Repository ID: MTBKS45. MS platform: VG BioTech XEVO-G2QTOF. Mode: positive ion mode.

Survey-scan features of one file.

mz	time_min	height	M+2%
141.959	2.96	4.1e2	-
110.017	2.97	2.9e2	-
128.951	2.97	2.9e2	-
193.048	2.98	2.7e2	-
130.968	2.98	3.8e2	-
112.018	2.98	3.3e2	-
381.173	2.98	2.8e2	-
158.003	3.00	4.8e2	-
130.965	3.00	4.9e2	-
110.020	3.00	4.8e2	-
182.983	3.01	2.8e2	-
409.112	3.02	2.8e2	-
141.960	3.02	3.8e2	-
158.005	3.03	3.0e2	-
432.190	3.03	2.9e2	-
158.000	3.03	4.0e2	-
184.116	3.03	6.3e2	-
467.076	3.03	4.5e2	-
381.141	3.03	4.3e2	-
234.039	3.04	3.0e2	-
175.039	3.04	5.0e2	-
452.121	3.04	4.9e2	-
532.070	3.04	2.8e2	-
138.127	3.05	3.9e2	-
185.124	3.05	3.1e2	-
452.115	3.05	3.1e2	-
224.067	3.05	2.7e2	-
185.121	3.06	2.7e2	-
370.111	3.06	3.9e2	-
186.958	3.06	3.2e2	-
209.054	3.07	4.5e2	-
235.076	3.07	3.9e2	-
773.218	3.07	3.0e2	-
498.169	3.07	2.9e2	-
209.056	3.07	5.6e2	-
277.167	3.07	5.4e2	-
189.048	3.07	3.7e2	-
259.126	3.07	3.4e2	-
249.085	3.07	3.9e2	-
422.027	3.07	6.2e2	-
407.068	3.10	3.7e2	-
370.125	3.10	3.3e2	-
502.988	3.10	2.7e2	-
759.223	3.10	4.0e2	-
225.078	3.11	3.3e2	-
449.103	3.11	5.4e2	-
158.002	3.11	3.7e2	-
612.169	3.11	3.1e2	-
110.017	3.13	2.9e2	-
903.284	3.13	3.5e2	-
611.166	3.13	4.9e2	-
208.061	3.13	2.7e2	-
141.959	3.14	4.2e2	-
339.117	3.16	2.7e2	-
110.020	3.18	6.0e2	-
128.950	3.18	3.6e2	-
111.019	3.18	5.5e2	-
130.966	3.18	4.5e2	-
158.001	3.19	4.0e2	-
199.988	3.20	2.8e2	-
128.952	3.21	2.8e2	-
158.003	3.21	4.4e2	-
199.988	3.21	2.7e2	-
112.016	3.24	4.5e2	-
141.962	3.24	3.0e2	-
773.207	3.24	2.7e2	-
208.068	3.25	4.4e2	-
422.139	3.26	5.1e2	-
279.091	3.26	3.0e2	-
129.069	3.26	2.8e2	-
597.173	3.26	3.4e2	-
391.090	3.27	3.7e2	-
422.129	3.27	3.8e2	-
159.966	3.27	2.9e2	-
262.069	3.28	3.2e2	-
130.965	3.28	2.9e2	-
422.143	3.28	2.8e2	-
141.957	3.28	3.8e2	-
262.074	3.29	2.6e2	-
773.196	3.29	2.9e2	-
128.107	3.29	4.6e2	-
186.954	3.29	5.2e2	-
156.101	3.29	3.1e2	-
381.225	3.29	5.3e2	-
110.019	3.29	4.6e2	-
141.956	3.30	3.2e2	-
279.093	3.31	3.1e2	-
158.004	3.31	3.6e2	-
175.120	3.31	2.7e2	-
381.222	3.31	5.0e2	-
130.968	3.31	4.4e2	-
159.964	3.31	2.7e2	-
174.109	3.31	5.8e2	-
369.117	3.31	5.4e2	-
482.201	3.31	2.7e2	-
110.021	3.32	6.3e2	-
774.211	3.32	5.1e2	-
369.124	3.33	2.7e2	-
312.108	3.35	4.0e2	-
414.593	3.35	3.2e2	-
608.145	3.36	4.0e2	-
595.165	3.36	4.3e2	-
209.071	3.36	5.4e2	-
409.109	3.36	4.2e2	-
325.116	3.36	3.6e2	-
416.084	3.36	2.7e2	-
795.233	3.36	3.5e2	-
826.164	3.36	3.1e2	-
110.022	3.36	3.1e2	-
418.168	3.36	3.7e2	-
827.174	3.36	3.6e2	-
607.145	3.37	5.7e2	-
441.051	3.37	5.7e2	-
415.092	3.37	4.0e2	-
378.027	3.37	3.7e2	-
112.017	3.37	2.8e2	-
790.282	3.37	4.6e2	-
549.181	3.37	3.7e2	-
758.227	3.37	2.7e2	-
811.203	3.37	4.6e2	-
141.959	3.37	4.3e2	-
607.161	3.37	4.2e2	-
433.189	3.37	3.8e2	-
182.987	3.37	3.3e2	-
607.645	3.37	5.3e2	-
427.078	3.37	3.1e2	-
175.118	3.37	2.8e2	-
790.268	3.38	4.4e2	-
409.110	3.38	5.3e2	-
757.221	3.38	4.7e2	-
487.053	3.38	4.6e2	-
174.967	3.38	2.8e2	-
426.090	3.38	5.1e2	-
414.085	3.38	3.9e2	-
227.084	3.38	3.4e2	-
209.043	3.38	2.6e2	-
665.120	3.39	4.0e2	-
404.162	3.39	5.0e2	-
130.966	3.39	4.3e2	-
919.272	3.39	3.3e2	-
795.232	3.39	4.2e2	-
441.040	3.39	3.1e2	-
773.212	3.40	4.5e2	-
182.985	3.40	4.3e2	-
757.215	3.40	2.8e2	-
186.957	3.41	5.5e2	-
128.950	3.41	3.0e2	-
411.181	3.41	2.8e2	-
110.020	3.41	4.4e2	-
419.697	3.41	2.9e2	-
425.084	3.42	5.7e2	-
425.157	3.42	3.8e2	-
189.127	3.42	5.6e2	-
175.116	3.43	2.6e2	-
919.278	3.43	3.5e2	-
225.149	3.43	4.8e2	-
217.108	3.43	3.2e2	-
199.988	3.43	3.0e2	-
182.064	3.43	6.2e2	-
741.239	3.43	3.1e2	-
919.261	3.44	3.1e2	-
355.179	3.44	3.6e2	-
175.119	3.44	2.8e2	-
741.224	3.44	5.4e2	-
356.120	3.44	5.4e2	-
355.175	3.44	3.5e2	-
194.071	3.44	4.4e2	-
225.143	3.44	3.0e2	-
450.108	3.45	3.9e2	-
158.003	3.45	3.6e2	-
741.215	3.45	5.3e2	-
186.958	3.45	5.2e2	-
425.078	3.45	3.2e2	-
194.064	3.46	4.0e2	-
208.065	3.46	4.1e2	-
341.140	3.46	3.3e2	-
373.124	3.47	2.9e2	-
130.968	3.48	4.5e2	-
440.039	3.48	4.0e2	-
613.170	3.48	3.3e2	-
432.184	3.48	6.4e2	-
226.081	3.48	3.1e2	-
158.004	3.48	2.7e2	-
141.960	3.49	4.0e2	-
239.065	3.49	2.9e2	-
386.119	3.49	3.7e2	-
382.096	3.49	2.8e2	-
224.068	3.49	5.9e2	-
208.066	3.49	5.3e2	-
533.005	3.50	3.2e2	-
319.146	3.50	2.9e2	-
175.040	3.50	3.9e2	-
239.067	3.50	4.7e2	-
224.064	3.51	3.8e2	-
177.079	3.51	3.4e2	-
401.119	3.51	3.2e2	-
219.060	3.51	4.2e2	-
373.128	3.51	3.2e2	-
437.077	3.51	3.0e2	-
128.952	3.52	2.8e2	-
238.070	3.52	5.8e2	-
182.984	3.52	2.9e2	-
758.234	3.52	6.4e2	-
355.116	3.53	4.4e2	-
111.023	3.53	3.9e2	-
158.001	3.53	3.2e2	-
440.107	3.54	2.7e2	-
387.197	3.54	5.5e2	-
191.033	3.54	3.5e2	-
215.075	3.54	3.0e2	-
189.133	3.54	4.4e2	-
163.111	3.55	3.5e2	-
165.127	3.55	2.9e2	-
123.081	3.55	2.7e2	-
426.159	3.55	3.1e2	-
1343.354	3.55	4.9e2	-
433.113	3.55	4.2e2	-
440.114	3.55	3.6e2	-
149.096	3.55	5.9e2	-
161.133	3.56	5.0e2	-
237.079	3.56	3.5e2	-
141.958	3.56	3.9e2	-
279.092	3.56	3.6e2	-
208.066	3.56	2.7e2	-
135.117	3.56	3.5e2	-
442.130	3.56	2.8e2	-
1344.348	3.56	3.9e2	-
113.059	3.56	3.4e2	-
759.223	3.56	3.6e2	-
189.125	3.57	4.7e2	-
227.165	3.57	4.0e2	-
387.213	3.57	2.8e2	-
163.110	3.57	3.7e2	-
225.076	3.57	2.9e2	-
758.216	3.58	5.7e2	-
112.017	3.58	3.4e2	-
158.004	3.58	5.3e2	-
440.118	3.58	3.5e2	-
182.985	3.58	3.1e2	-
182.982	3.59	2.8e2	-
130.965	3.59	4.4e2	-
186.957	3.59	6.3e2	-
758.227	3.59	3.9e2	-
175.147	3.59	4.0e2	-
353.167	3.60	4.2e2	-
141.958	3.61	3.9e2	-
339.111	3.61	3.7e2	-
197.117	3.62	3.0e2	-
130.967	3.62	4.4e2	-
757.215	3.63	5.4e2	-
182.985	3.63	2.8e2	-
208.068	3.63	5.6e2	-
705.213	3.64	4.0e2	-
191.141	3.64	3.5e2	-
169.976	3.64	3.0e2	-
355.122	3.65	6.1e2	-
130.968	3.65	4.5e2	-
158.004	3.65	3.5e2	-
325.055	3.65	3.4e2	-
191.144	3.66	5.2e2	-
335.160	3.66	5.4e2	-
110.020	3.66	5.0e2	-
443.133	3.66	2.7e2	-
161.080	3.66	2.8e2	-
208.070	3.67	3.2e2	-
210.159	3.67	2.9e2	-
434.110	3.67	5.7e2	-
158.002	3.67	3.1e2	-
648.085	3.67	3.0e2	-
633.121	3.68	3.3e2	-
648.074	3.68	3.1e2	-
175.147	3.68	3.0e2	-
287.059	3.68	2.9e2	-
237.191	3.69	6.6e2	-
158.003	3.69	4.1e2	-
633.134	3.69	2.9e2	-
435.113	3.69	2.8e2	-
200.092	3.70	4.0e2	-
186.956	3.71	6.2e2	-
186.958	3.72	5.7e2	-
104.034	3.72	3.5e2	-
225.147	3.72	2.9e2	-
450.106	3.72	3.0e2	-
112.020	3.73	3.8e2	-
162.055	3.73	6.3e2	-
626.192	3.74	3.2e2	-
112.018	3.74	3.1e2	-
186.958	3.75	5.6e2	-
626.180	3.75	5.7e2	-
207.138	3.75	4.5e2	-
128.951	3.75	2.9e2	-
199.989	3.75	2.7e2	-
159.043	3.76	3.8e2	-
127.038	3.76	5.6e2	-
158.002	3.76	5.0e2	-
171.151	3.76	3.0e2	-
127.041	3.76	6.0e2	-
449.111	3.77	2.8e2	-
141.958	3.77	3.7e2	-
231.057	3.77	2.8e2	-
231.048	3.78	5.6e2	-
353.171	3.78	4.6e2	-
417.069	3.78	2.8e2	-
158.004	3.78	3.7e2	-
575.183	3.78	3.0e2	-
207.064	3.79	4.4e2	-
575.172	3.79	3.8e2	-
361.086	3.79	6.0e2	-
595.164	3.79	5.9e2	-
315.135	3.81	4.6e2	-
112.017	3.82	3.4e2	-
141.959	3.82	4.0e2	-
141.956	3.82	3.6e2	-
162.096	3.83	4.4e2	-
113.964	3.84	3.0e2	-
207.066	3.85	5.3e2	-
425.158	3.85	4.1e2	-
799.319	3.85	3.5e2	-
151.077	3.85	5.5e2	-
141.961	3.85	3.5e2	-
109.065	3.85	4.0e2	-
369.195	3.85	3.4e2	-
149.096	3.85	2.7e2	-
189.128	3.86	5.2e2	-
425.151	3.86	4.4e2	-
182.987	3.86	4.0e2	-
318.144	3.86	3.6e2	-
394.244	3.86	2.8e2	-
199.991	3.86	2.7e2	-
800.344	3.86	4.0e2	-
369.185	3.86	3.0e2	-
171.993	3.87	2.8e2	-
310.652	3.87	3.4e2	-
128.951	3.88	2.9e2	-
154.989	3.88	2.7e2	-
159.966	3.89	2.8e2	-
207.068	3.89	2.7e2	-
112.018	3.90	3.2e2	-
587.176	3.91	3.2e2	-
207.138	3.91	4.5e2	-
207.142	3.91	4.0e2	-
141.958	3.91	3.7e2	-
158.003	3.92	3.6e2	-
207.138	3.93	4.1e2	-
159.969	3.93	3.1e2	-
207.066	3.94	2.8e2	-
199.989	3.95	2.8e2	-
158.002	3.96	3.3e2	-
171.992	3.96	3.1e2	-
617.117	3.97	2.9e2	-
528.057	3.97	3.7e2	-
287.053	3.98	3.3e2	-
182.984	3.99	3.6e2	-
440.112	3.99	4.7e2	-
425.159	4.00	3.8e2	-
213.079	4.00	2.7e2	-
183.138	4.00	6.0e2	-
177.049	4.00	3.9e2	-
206.051	4.00	3.8e2	-
141.957	4.00	3.1e2	-
441.117	4.00	2.8e2	-
238.071	4.00	2.7e2	-
147.116	4.00	4.2e2	-
239.129	4.00	2.7e2	-
107.085	4.01	3.7e2	-
123.080	4.01	3.0e2	-
147.118	4.01	4.9e2	-
151.075	4.01	3.5e2	-
205.045	4.01	4.8e2	-
149.095	4.01	4.4e2	-
158.006	4.01	2.9e2	-
167.105	4.01	5.0e2	-
206.048	4.01	3.2e2	-
440.113	4.02	4.8e2	-
186.960	4.02	4.7e2	-
206.053	4.02	3.0e2	-
223.137	4.02	3.9e2	-
161.077	4.02	3.7e2	-
238.070	4.02	2.8e2	-
223.131	4.03	4.5e2	-
238.075	4.03	2.7e2	-
440.107	4.03	2.7e2	-
239.073	4.03	2.7e2	-
226.148	4.03	2.9e2	-
209.155	4.03	2.6e2	-
113.964	4.04	2.7e2	-
141.958	4.05	3.8e2	-
199.986	4.05	2.7e2	-
171.992	4.05	2.7e2	-
112.017	4.06	5.2e2	-
182.985	4.06	3.7e2	-
219.102	4.06	6.6e2	-
199.991	4.06	3.0e2	-
237.071	4.07	3.2e2	-
473.195	4.07	3.0e2	-
433.112	4.08	4.0e2	-
579.177	4.08	2.8e2	-
154.989	4.09	3.5e2	-
171.993	4.09	2.9e2	-
158.003	4.12	3.3e2	-
